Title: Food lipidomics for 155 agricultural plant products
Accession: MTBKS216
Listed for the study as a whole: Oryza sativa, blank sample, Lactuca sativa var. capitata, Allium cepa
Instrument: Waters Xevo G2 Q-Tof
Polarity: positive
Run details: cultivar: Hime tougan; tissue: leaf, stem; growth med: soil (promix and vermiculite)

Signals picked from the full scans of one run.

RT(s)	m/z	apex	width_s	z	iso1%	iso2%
541	943.844	1.8e3	9	-	-	-
542	735.718	1.8e4	8	1	58	11
543	752.745	1.4e4	8	1	46	17
543	794.785	6.8e3	8	-	-	-
543	793.772	5.7e3	8	-	-	-
543	545.507	4.6e3	7	1	45	9
543	795.777	2.5e3	6	-	-	-
544	546.508	2.2e3	7	1	18	-
547	749.772	8.6e3	6	1	52	13
548	409.384	2.1e3	5	-	-	-
548	706.649	1.9e3	7	-	-	-
549	660.665	3.2e3	5	1	42	-
549	929.835	2.4e3	5	-	-	-
551	928.834	3.7e3	6	-	-	-
552	828.779	4.5e3	5	1	64	-
554	830.782	2.2e3	5	1	39	13
556	1020.877	1.9e3	10	1	68	-
557	992.844	3.2e4	8	1	72	26
557	1034.880	7.9e3	7	1	46	17
557	1033.870	6.4e3	8	-	-	-
558	747.608	2.7e3	7	-	-	-
560	831.721	7.0e3	6	1	46	16
560	878.816	2.9e3	6	1	56	30
561	431.353	3.9e3	5	1	23	-
561	431.349	3.2e3	3	1	28	-
561	791.785	2.0e3	5	1	44	-
562	694.646	6.0e3	7	1	55	-
563	904.832	4.1e3	10	-	-	-
563	397.383	2.3e3	6	-	-	-
565	818.773	5.4e3	6	1	66	21
565	169.133	2.0e3	54	-	-	-
566	905.833	2.8e3	8	-	-	-
568	819.778	1.8e3	2	-	-	-
570	822.805	2.3e3	2	-	-	-
571	930.850	1.8e3	5	1	51	-
572	821.803	3.3e3	7	-	-	-
572	764.756	4.7e3	7	1	30	-
573	780.779	7.3e3	6	1	58	-
573	822.817	4.1e3	6	-	-	-
573	763.751	1.0e4	6	-	-	-
